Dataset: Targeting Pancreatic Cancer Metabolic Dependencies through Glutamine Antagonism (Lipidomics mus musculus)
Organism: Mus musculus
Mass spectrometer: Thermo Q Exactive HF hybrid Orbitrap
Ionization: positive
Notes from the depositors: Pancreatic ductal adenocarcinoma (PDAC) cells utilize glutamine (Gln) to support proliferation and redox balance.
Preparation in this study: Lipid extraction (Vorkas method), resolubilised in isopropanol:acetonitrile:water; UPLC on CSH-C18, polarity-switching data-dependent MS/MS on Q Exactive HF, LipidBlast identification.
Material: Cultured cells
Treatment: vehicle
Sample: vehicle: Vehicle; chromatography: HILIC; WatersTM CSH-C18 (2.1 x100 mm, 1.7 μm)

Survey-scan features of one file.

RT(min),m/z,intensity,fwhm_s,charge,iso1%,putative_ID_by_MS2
1.28,433.005,4.8e6,5,1,10,
1.28,515.008,3.6e6,5,1,14,
1.28,500.992,2.9e6,5,1,10,
1.28,418.989,2.3e6,5,1,10,
1.28,597.011,1.8e6,5,1,15,
1.28,582.995,1.8e6,5,1,14,
1.28,448.979,1.4e6,5,1,10,
1.28,351.002,1.2e6,5,1,11,
1.28,664.999,1.2e6,5,1,15,
1.28,530.982,1.1e6,5,1,13,
1.28,486.977,9.3e5,5,1,11,
1.28,516.966,9.0e5,5,1,11,
1.28,679.014,8.7e5,5,1,16,
1.28,434.963,8.1e5,5,1,8,
1.28,747.002,7.9e5,5,1,19,
1.28,568.980,7.3e5,5,1,14,
1.28,650.983,7.3e5,5,1,15,
1.28,366.975,6.6e5,5,1,10,
1.28,732.986,5.9e5,5,1,18,
1.28,598.970,5.7e5,5,1,15,
1.28,612.985,4.9e5,5,-,-,
1.28,814.989,4.8e5,5,1,20,
1.28,829.005,4.7e5,5,1,18,
1.28,471.163,4.6e5,9,1,21,
1.28,404.973,4.3e5,5,1,10,
1.28,680.973,4.2e5,5,1,13,
1.28,761.018,4.1e5,5,1,23,
1.28,502.951,3.5e5,5,1,16,
1.28,584.954,3.2e5,5,1,13,
1.28,762.976,3.1e5,5,-,-,
1.28,666.957,2.9e5,5,-,-,
1.28,694.988,2.9e5,5,-,-,
1.28,896.992,2.8e5,5,1,20,
1.28,830.963,2.7e5,5,-,-,
1.28,800.974,2.5e5,5,1,21,
1.28,636.968,2.4e5,5,1,12,
1.28,748.960,2.3e5,5,-,-,
1.28,464.953,2.2e5,5,-,-,
1.28,718.971,2.2e5,5,1,22,
1.28,882.977,2.2e5,5,-,-,
1.28,843.021,2.1e5,5,-,-,
1.53,477.380,4.0e5,8,1,30,
1.53,376.260,3.3e5,8,1,25,
1.53,463.364,3.1e5,8,1,30,
1.63,376.358,7.7e5,8,1,26,
1.68,357.147,3.6e5,10,1,19,
1.87,420.332,5.7e5,5,1,25,
1.87,371.163,4.2e5,10,1,21,
2.05,643.570,3.4e5,6,1,43,
2.05,667.615,2.8e5,6,1,47,
2.05,670.589,2.1e5,6,1,45,
2.09,385.178,3.0e5,12,1,20,
2.11,537.879,2.4e5,8,-,-,
2.13,351.156,2.1e5,8,1,23,
2.41,537.880,3.3e5,5,1,18,
2.55,371.248,8.3e5,7,1,29,
2.59,537.879,3.1e5,5,1,17,
2.61,723.677,1.2e6,6,1,54,
2.61,699.633,1.0e6,6,1,51,
2.61,709.661,9.8e5,6,1,49,
2.61,726.651,4.8e5,6,1,52,
2.72,496.340,6.2e5,9,1,26,
2.81,504.338,5.5e5,10,1,38,
2.83,529.400,1.1e6,9,1,30,
2.85,522.356,3.4e5,9,1,27,
3.13,482.361,6.6e5,8,1,27,
3.13,401.266,2.7e5,8,1,24,
3.16,360.362,1.0e6,12,1,27,
3.20,420.332,8.7e5,8,1,24,
3.24,508.377,4.0e5,8,1,31,
3.26,440.316,7.5e5,7,1,27,
3.35,385.293,3.3e5,7,1,21,
3.48,360.362,2.4e8,6,1,27,C25H46N [M]+
3.52,520.369,2.7e5,8,1,38,
3.54,403.233,2.1e5,977,-,-,
3.63,524.372,9.3e5,7,1,28,
3.72,350.306,2.5e5,7,1,37,
3.81,369.348,5.3e5,7,1,22,
3.92,455.189,3.0e5,26,1,23,
3.96,379.282,2.8e5,7,1,21,
4.31,351.287,2.1e5,7,1,21,
4.36,413.324,2.9e6,7,1,24,
4.36,391.342,1.0e6,7,1,24,
4.36,371.316,2.1e5,38,1,25,
4.36,408.369,2.1e5,7,1,22,
4.42,902.396,2.4e5,7,1,57,
4.42,885.369,2.0e5,5,1,55,
4.45,537.880,3.1e5,5,1,19,
4.47,439.340,1.2e6,8,1,28,
4.47,417.358,3.4e5,8,1,27,
4.49,388.394,1.0e6,7,1,28,
4.49,352.321,4.6e5,7,1,24,
4.49,391.284,2.9e5,38,1,27,
4.62,350.303,7.3e5,7,1,35,
4.80,655.586,5.4e5,7,1,44,
4.82,537.880,3.8e5,5,1,16,
4.86,362.342,7.7e5,7,1,27,
4.93,365.303,7.8e6,8,1,23,
4.93,707.617,2.4e5,5,1,45,
4.97,397.379,4.0e5,5,1,25,
4.97,425.374,2.0e5,7,1,24,
4.99,537.879,5.0e5,5,1,17,
5.01,455.189,5.3e5,11,1,22,
5.01,491.260,2.7e5,11,1,21,
5.06,362.342,2.0e5,7,1,26,
5.15,537.880,3.1e5,7,1,19,
5.30,391.284,2.6e6,7,1,28,
5.30,413.266,8.5e5,7,1,25,
5.30,449.338,4.4e5,7,1,25,
5.30,478.389,2.0e5,7,1,34,
5.43,371.315,6.3e7,7,1,24,
5.43,393.297,1.7e7,7,1,23,
5.43,763.606,5.6e6,7,1,49,
5.43,388.342,2.9e6,7,1,24,
5.43,429.369,1.7e6,7,1,30,C24H49N2O4+
5.43,458.420,1.4e6,7,1,30,
5.43,409.271,7.7e5,7,1,19,
5.43,401.341,7.2e5,6,1,29,
5.43,416.373,6.7e5,7,1,28,
5.43,758.651,4.5e5,6,1,30,
5.43,793.632,2.5e5,6,1,63,
5.46,430.389,5.1e5,7,1,36,
5.46,472.436,4.3e5,7,1,32,
5.46,444.405,2.8e5,7,1,35,
5.48,458.472,6.2e5,6,1,34,
5.53,353.303,2.6e5,7,1,27,
5.72,441.355,1.2e6,6,1,27,
5.72,354.337,1.0e6,6,1,24,
5.72,419.373,4.1e5,6,1,24,
5.74,360.324,3.3e5,6,1,23,
5.74,396.395,3.0e5,6,1,26,
5.88,537.880,3.5e5,5,1,17,
5.94,449.266,4.2e5,7,1,25,
6.01,364.358,8.0e5,7,1,26,
6.16,425.378,2.1e5,7,1,37,
6.20,537.880,2.1e5,9,1,15,
6.40,367.318,2.4e6,7,1,24,
6.60,360.324,8.6e5,7,1,24,
6.94,676.492,5.3e5,12,1,36,
7.18,437.410,2.7e5,7,1,31,
7.21,702.508,7.0e5,8,1,41,
7.45,537.879,7.2e5,5,1,18,
7.45,555.890,2.6e5,5,1,18,
7.45,597.937,2.3e5,5,1,20,
7.71,366.373,2.2e6,8,1,26,
7.71,424.426,2.3e5,8,1,26,
7.95,477.297,2.6e5,8,1,29,
8.08,537.879,8.3e5,5,1,19,
8.08,597.937,2.0e5,7,1,22,
8.38,876.560,2.3e5,8,1,52,
8.45,852.560,3.2e5,9,1,46,
8.45,575.504,2.2e5,9,1,43,
8.45,857.516,2.1e5,9,1,46,
8.58,697.526,2.5e5,8,1,40,
8.60,675.544,1.1e6,8,1,38,
8.62,902.576,5.3e5,9,1,53,
8.62,537.879,4.8e5,5,1,17,
8.62,907.531,2.9e5,9,1,53,
8.62,625.520,2.3e5,9,1,45,
8.75,678.507,3.2e6,8,1,40,PC 28:0; C36H72NO8P [M+H]+
8.75,700.489,3.7e5,8,1,37,
8.95,701.560,1.7e6,9,1,43,SM 34:2;O2; C39H77N2O6P [M+H]+
8.95,723.542,4.4e5,9,1,45,
9.06,704.523,6.5e6,9,1,43,PC 30:1; C38H74NO8P [M+H]+
9.06,726.504,8.0e5,9,1,43,
9.23,754.539,3.2e5,8,1,48,
9.30,701.560,2.6e5,9,1,40,
9.41,730.539,6.5e6,8,1,45,PC 32:2; C40H76NO8P [M+H]+
9.41,752.520,8.4e5,8,1,40,
9.56,780.554,5.2e5,9,1,49,
9.82,871.570,2.3e5,12,1,57,
9.90,689.560,5.2e5,8,1,42,
10.06,692.523,3.9e5,9,1,40,
10.08,756.554,5.0e5,17,1,47,
10.08,704.523,3.9e5,10,1,38,
10.17,537.879,2.5e5,5,1,18,
10.30,664.528,6.3e5,9,1,39,
10.43,718.539,8.2e5,10,1,45,
10.45,904.591,2.4e5,9,1,55,
10.49,836.544,2.8e5,9,1,61,
10.49,757.558,2.1e5,17,-,-,
10.66,577.519,3.0e5,10,1,41,
10.66,859.531,2.6e5,12,1,49,
10.69,690.544,7.1e5,25,1,43,
10.69,854.576,3.6e5,10,1,48,
10.77,744.554,6.6e5,10,1,45,
10.94,904.591,9.2e5,8,1,55,
10.94,880.591,8.3e5,14,1,57,
10.94,603.535,5.7e5,10,1,41,
10.94,885.546,4.9e5,14,1,50,
10.94,909.546,4.7e5,8,1,58,
10.94,627.535,4.0e5,8,1,45,
10.94,863.564,3.1e5,10,1,46,
10.94,887.566,2.4e5,8,1,56,
10.94,907.528,2.1e5,15,1,57,
10.96,716.559,4.7e5,10,1,46,
10.96,537.879,2.1e5,10,1,16,
11.03,762.528,8.1e5,10,1,44,
11.03,784.510,2.5e5,10,1,38,
11.24,812.544,4.0e5,9,1,49,
11.24,788.544,4.0e5,17,1,48,
11.33,806.569,3.4e5,9,1,47,
11.35,756.554,3.0e5,14,1,46,
11.40,703.575,1.7e7,8,1,45,
11.40,725.556,4.9e6,9,1,44,
11.40,1428.123,4.0e5,6,1,114,
11.40,741.530,3.4e5,9,1,45,
11.40,810.534,2.8e5,12,1,43,
11.40,726.058,2.6e5,8,1,16,
11.55,764.591,3.7e5,7,1,46,
11.57,706.539,5.6e6,9,1,44,PC 30:0; C38H76NO8P [M+H]+
11.57,728.520,1.6e6,8,1,44,
11.57,813.498,2.7e5,8,1,40,
11.61,832.585,3.0e5,18,1,54,
11.67,782.570,2.3e5,16,1,48,
11.76,738.647,4.6e5,9,1,46,
11.85,690.543,4.7e5,9,1,42,
11.85,678.543,2.7e5,9,1,39,
11.91,766.574,3.7e5,9,1,49,
11.98,732.554,1.6e7,12,1,45,
11.98,754.535,2.6e6,12,1,43,
11.98,839.513,4.0e5,12,1,44,
11.98,790.606,2.3e5,9,1,51,
12.04,537.879,1.0e6,5,1,16,
12.04,533.885,3.2e5,5,-,-,
12.04,597.936,2.7e5,5,1,24,
12.04,555.890,2.5e5,5,1,13,
12.04,535.883,2.2e5,5,-,-,
12.06,716.559,3.9e5,12,1,45,
12.12,792.590,2.7e5,10,1,50,
12.15,906.607,2.1e5,9,1,58,
12.17,782.570,1.1e6,9,1,48,
12.30,704.559,3.8e5,10,1,42,
12.30,766.595,3.1e5,10,1,47,
12.32,758.570,1.4e7,10,1,47,PC 34:2; C42H80NO8P [M+H]+
12.32,780.551,2.3e6,10,1,45,
12.32,865.529,3.5e5,10,1,46,
12.32,816.622,2.3e5,8,1,40,
12.51,808.585,8.7e5,18,1,50,
12.60,790.574,2.0e5,9,1,49,
12.62,705.591,3.8e6,10,1,45,SM 34:0;O2; C39H81N2O6P [M+H]+
12.62,727.573,1.1e6,9,1,43,
12.71,722.554,5.4e5,9,1,46,
12.71,700.573,3.4e5,9,1,44,
12.81,690.507,2.0e5,10,1,45,
12.84,724.528,2.0e5,8,1,45,
12.94,716.559,2.9e5,8,1,47,
12.97,740.523,4.0e5,8,1,44,
13.01,746.570,2.7e5,17,-,-,
13.03,690.544,7.8e5,8,1,43,
13.07,738.505,3.0e5,7,1,47,
13.09,784.585,1.3e6,14,1,49,
13.09,716.523,1.2e6,7,1,46,
13.09,906.607,8.9e5,6,1,54,
13.09,911.562,5.4e5,7,1,51,
13.09,629.551,5.1e5,6,1,42,
13.09,889.580,2.8e5,6,1,51,
13.09,933.544,2.6e5,7,1,56,
13.11,792.590,1.4e6,6,1,54,
13.11,814.572,2.0e5,6,1,52,
13.13,720.554,7.0e5,8,1,41,
13.13,732.554,2.7e5,9,1,42,
13.18,766.538,9.1e5,10,1,48,
13.18,742.575,3.2e5,10,1,46,
13.18,788.520,2.5e5,8,1,50,
13.24,818.606,1.1e6,8,1,49,
13.26,716.559,2.0e6,7,1,48,PC O-32:2; C40H78NO7P [M+H]+
13.26,738.541,3.5e5,7,1,47,
13.29,753.613,7.2e6,5,1,45,
13.29,775.595,1.2e6,5,1,41,
13.29,752.607,4.6e5,7,-,-,
13.31,692.559,8.5e6,7,1,42,PC O-30:0; C38H78NO7P [M+H]+
13.31,748.528,1.3e6,5,1,47,
13.31,714.541,1.2e6,7,1,44,
13.31,766.574,1.1e6,7,1,50,
13.31,768.591,2.9e5,8,1,51,
13.31,770.509,2.9e5,5,1,54,
13.33,784.585,1.3e6,8,1,47,
13.33,768.551,4.3e5,7,1,48,
13.35,746.570,2.7e6,7,1,46,
13.37,882.606,1.6e6,5,1,50,PI 36:1; C45H85O13P [M+NH4]+
13.37,605.550,1.2e6,5,1,40,
13.37,887.562,9.9e5,5,1,49,
13.37,865.580,6.1e5,5,1,47,
13.37,909.544,3.8e5,5,1,49,
13.39,792.590,6.1e5,9,1,50,
13.39,742.576,3.6e5,9,-,-,
13.44,774.543,4.2e5,9,1,52,
13.46,810.600,6.4e5,11,1,53,
13.48,772.585,2.2e6,8,1,49,C43H83NO8P+
13.48,794.567,3.6e5,7,1,44,
13.48,724.569,2.9e5,6,1,41,
13.48,742.538,2.7e5,10,1,44,
13.48,702.588,2.1e5,6,1,53,
13.50,718.574,2.5e7,6,1,45,
13.50,790.558,5.7e6,6,1,47,
13.50,740.556,2.7e6,7,1,44,C40H80NNaO7P+
13.50,776.627,1.6e6,6,1,45,
13.50,812.540,1.2e6,6,1,44,
13.50,834.522,4.0e5,7,1,50,
13.50,361.222,2.9e5,981,-,-,
13.56,768.590,6.9e6,6,1,48,PC O-36:4; C44H82NO7P [M+H]+
13.56,750.543,2.3e6,6,1,46,
13.56,772.525,4.8e5,6,1,46,
13.56,826.643,2.9e5,6,1,54,
13.58,744.590,8.5e6,7,1,47,
13.58,766.572,1.1e6,7,1,51,
13.58,742.576,3.6e5,10,1,51,
13.58,802.642,2.8e5,7,1,46,
13.62,794.606,5.9e6,7,1,52,PC O-38:5; C46H84NO7P [M+H]+
13.62,776.558,1.2e6,7,1,57,
13.62,816.588,9.3e5,7,1,49,
13.62,798.540,3.1e5,7,-,-,
13.62,799.544,2.8e5,7,1,40,
13.62,852.658,2.1e5,7,1,50,
13.65,742.538,2.4e5,7,-,-,
13.65,734.569,2.1e5,5,-,-,
13.67,820.621,1.5e6,5,1,51,PC O-40:6; C48H86NO7P [M+H]+
13.67,674.512,1.1e6,5,1,40,
13.67,842.603,2.3e5,5,1,41,
13.67,696.494,2.1e5,5,1,36,
13.69,724.527,3.9e6,5,1,46,
13.69,746.509,8.7e5,5,1,46,
13.69,834.600,8.0e5,5,1,53,
13.69,768.491,2.5e5,5,1,47,
13.71,784.585,1.0e6,5,1,48,
13.71,706.575,4.0e5,7,-,-,
13.74,750.543,1.8e6,7,1,47,
13.74,772.525,4.1e5,7,1,43,
13.74,700.528,3.3e5,7,1,48,
13.74,908.622,2.8e5,6,1,49,
13.74,816.573,2.2e5,6,1,39,
13.76,704.559,3.0e5,5,1,44,
13.76,730.539,2.5e5,5,1,44,
13.78,731.607,1.1e6,5,1,48,
13.78,811.604,5.1e5,7,-,-,
13.78,753.588,3.0e5,5,1,46,
13.78,776.558,2.8e5,5,-,-,
13.80,734.570,9.9e6,6,1,46,
13.80,676.528,1.8e6,6,1,42,
13.80,756.551,1.6e6,6,1,43,
13.80,698.510,4.0e5,6,1,40,
13.80,756.590,3.1e5,6,1,39,
13.80,841.528,3.0e5,6,1,51,
13.80,792.621,2.4e5,6,1,49,
13.80,792.588,2.4e5,9,1,49,
13.83,726.543,3.8e6,5,1,49,
13.83,748.525,6.6e5,5,-,-,
13.83,768.590,3.3e5,8,1,46,
13.86,702.543,1.6e6,8,1,40,
13.86,589.461,5.5e5,74,1,34,
13.86,730.574,4.5e5,8,1,42,
13.86,556.493,3.9e5,8,1,32,
13.86,867.544,3.7e5,11,1,43,
13.86,782.605,2.8e5,11,1,51,
13.86,999.289,2.1e5,6,1,99,
13.89,760.585,6.3e7,8,1,48,PC 34:1; C42H82NO8P [M+H]+
13.89,782.566,7.4e6,8,1,45,
13.89,818.637,5.5e6,8,1,46,
13.89,752.559,3.8e6,8,1,48,
13.89,706.574,2.1e6,8,1,43,PC O-31:0; C39H80NO7P [M+H]+
13.89,774.540,4.5e5,8,-,-,
13.89,794.605,4.2e5,13,1,47,
13.89,798.540,3.5e5,9,1,52,
13.89,783.636,3.5e5,6,1,42,
13.89,771.575,2.3e5,11,-,-,
13.89,1163.358,2.3e5,6,-,-,
13.93,610.184,5.6e6,11,1,53,
13.93,778.574,8.2e5,7,1,47,
13.93,391.284,6.4e5,71,-,-,
13.93,1546.176,3.8e5,7,1,114,
13.93,1568.159,2.4e5,5,-,-,
13.96,786.600,4.2e7,7,1,49,
13.96,808.582,5.6e6,9,1,50,
13.96,844.653,2.9e6,7,1,51,
13.96,810.600,2.6e6,9,1,49,
13.96,770.605,2.1e6,9,1,53,
13.96,836.615,1.0e6,5,1,52,
13.96,1573.195,4.6e5,7,-,-,
13.96,371.315,4.6e5,68,-,-,
13.96,809.084,3.7e5,5,-,-,
13.96,832.581,3.3e5,9,1,55,
13.96,824.555,3.2e5,7,1,52,
13.96,792.587,3.1e5,9,-,-,
13.96,868.653,2.2e5,9,-,-,
13.98,732.590,4.0e6,7,1,44,PC O-33:1; C41H82NO7P [M+H]+
13.98,794.626,1.8e6,7,1,44,
13.98,816.608,5.1e5,5,-,-,
13.98,893.559,4.1e5,9,1,67,
13.98,582.509,3.6e5,11,1,47,
13.98,443.446,2.7e5,110,1,36,
14.01,538.519,2.6e6,6,1,36,
14.01,520.508,2.1e6,10,1,37,
14.01,596.572,2.0e6,5,1,38,
14.01,560.501,1.7e6,5,1,38,
14.01,776.580,4.1e5,6,-,-,
14.01,768.553,3.0e5,6,1,62,
14.01,750.542,2.5e5,11,1,52,
14.04,758.606,1.1e6,7,1,49,
14.04,510.488,4.0e5,6,-,-,
